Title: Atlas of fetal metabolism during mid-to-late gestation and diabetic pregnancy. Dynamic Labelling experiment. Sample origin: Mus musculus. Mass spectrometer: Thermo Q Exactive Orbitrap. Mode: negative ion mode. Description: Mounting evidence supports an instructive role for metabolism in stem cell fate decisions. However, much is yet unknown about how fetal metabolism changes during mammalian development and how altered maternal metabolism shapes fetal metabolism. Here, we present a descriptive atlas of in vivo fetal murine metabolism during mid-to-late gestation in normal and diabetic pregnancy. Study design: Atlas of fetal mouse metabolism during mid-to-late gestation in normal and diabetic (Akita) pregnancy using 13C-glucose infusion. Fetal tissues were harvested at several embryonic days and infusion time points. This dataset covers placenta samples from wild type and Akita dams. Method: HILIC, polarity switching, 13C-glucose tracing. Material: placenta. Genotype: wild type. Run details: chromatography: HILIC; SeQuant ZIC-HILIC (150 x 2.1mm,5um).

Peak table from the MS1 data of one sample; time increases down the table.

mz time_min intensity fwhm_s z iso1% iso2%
187.999 3.82 8.1e4 16 - - -
197.957 3.82 4.3e4 170 - - -
377.105 3.82 3.4e4 16 - - -
120.055 3.82 3.1e4 132 - - -
121.051 3.82 2.9e4 129 - - -
123.055 3.82 2.9e4 175 - - -
106.980 3.82 2.4e4 19 - - -
119.034 3.82 1.1e4 13 - - -
125.023 3.82 1.0e4 19 - - -
139.075 3.82 9.8e3 19 - - -
146.045 3.87 2.0e5 26 1 14 -
193.081 3.87 1.2e5 26 - - -
144.065 3.87 3.6e4 29 - - -
166.010 3.87 3.2e4 16 - - -
167.016 3.87 3.1e4 16 - - -
107.043 3.87 1.6e4 110 - - -
169.060 3.87 1.5e4 19 - - -
170.019 3.87 1.5e4 16 - - -
261.054 3.87 1.4e4 13 - - -
94.976 3.87 1.1e4 68 - - -
84.950 3.92 9.9e4 12 - - -
164.057 3.92 6.2e4 19 - - -
149.055 3.92 5.0e4 26 - - -
216.087 3.92 4.7e4 35 - - -
185.056 3.92 4.3e4 22 - - -
251.078 3.92 3.4e4 19 - - -
190.017 3.92 3.3e4 26 - - -
210.043 3.92 2.8e4 19 - - -
392.137 3.92 2.7e4 13 - - -
204.032 3.92 2.0e4 12 - - -
181.060 3.92 1.5e4 38 - - -
215.128 3.92 1.5e4 29 - - -
236.124 3.92 1.4e4 94 - - -
147.065 3.92 1.3e4 32 - - -
276.102 3.92 1.1e4 12 - - -
156.102 3.97 1.4e5 22 - - -
105.045 3.97 1.3e5 19 - - -
135.044 3.97 1.0e5 19 - - -
163.039 3.97 9.8e4 19 - - -
104.042 3.97 8.4e4 19 - - -
253.130 3.97 5.6e4 29 - - -
231.043 3.97 4.1e4 22 - - -
173.044 3.97 3.9e4 132 - - -
203.031 3.97 2.8e4 16 - - -
124.006 3.97 2.8e4 22 - - -
119.049 3.97 2.6e4 19 - - -
204.087 3.97 1.8e4 19 - - -
203.103 4.02 1.0e5 25 - - -
199.037 4.02 8.1e4 16 - - -
425.119 4.02 3.4e4 13 - - -
110.035 4.02 3.2e4 25 - - -
167.053 4.02 3.1e4 152 - - -
316.176 4.02 3.0e4 22 - - -
199.071 4.02 2.4e4 19 - - -
173.081 4.02 2.3e4 38 - - -
124.039 4.02 1.5e4 113 - - -
244.118 4.02 1.4e4 16 - - -
246.056 4.08 1.5e5 41 - - -
408.140 4.08 1.1e5 13 - - -
129.018 4.08 1.1e5 48 - - -
208.934 4.08 8.4e4 42 - - -
196.064 4.08 8.0e4 45 - - -
150.022 4.08 7.7e4 19 - - -
265.043 4.08 7.5e4 16 - - -
338.036 4.08 7.4e4 16 - - -
375.158 4.08 5.7e4 16 - - -
222.029 4.08 5.3e4 16 - - -
204.063 4.08 4.8e4 16 - - -
425.012 4.08 4.3e4 16 - - -
259.920 4.08 4.2e4 152 - - -
200.055 4.08 4.2e4 16 - - -
454.149 4.08 4.2e4 16 - - -
110.023 4.08 4.0e4 38 - - -
327.084 4.08 3.6e4 25 - - -
326.124 4.08 2.8e4 25 - - -
286.911 4.08 2.4e4 22 - - -
156.011 4.08 1.9e4 116 - - -
145.013 4.08 1.8e4 13 - - -
245.077 4.13 2.1e5 19 - - -
89.018 4.13 2.0e5 23 - - -
281.054 4.13 1.1e5 16 - - -
107.035 4.13 8.8e4 13 - - -
341.079 4.13 7.7e4 16 - - -
244.129 4.13 7.3e4 35 - - -
292.139 4.13 6.1e4 25 - - -
296.099 4.13 5.7e4 35 - - -
224.012 4.13 5.7e4 35 - - -
470.007 4.13 5.6e4 145 - - -
372.970 4.13 4.7e4 32 - - -
134.893 4.13 4.5e4 42 - - -
84.008 4.13 3.1e4 32 - - -
260.917 4.13 2.2e4 119 - - -
92.037 4.19 1.5e5 19 - - -
350.108 4.19 1.4e5 26 - - -
114.023 4.19 8.1e4 13 - - -
198.112 4.19 7.9e4 29 - - -
192.000 4.19 6.0e4 19 - - -
248.053 4.19 5.4e4 38 - - -
92.042 4.19 4.9e4 16 - - -
150.012 4.19 4.3e4 19 - - -
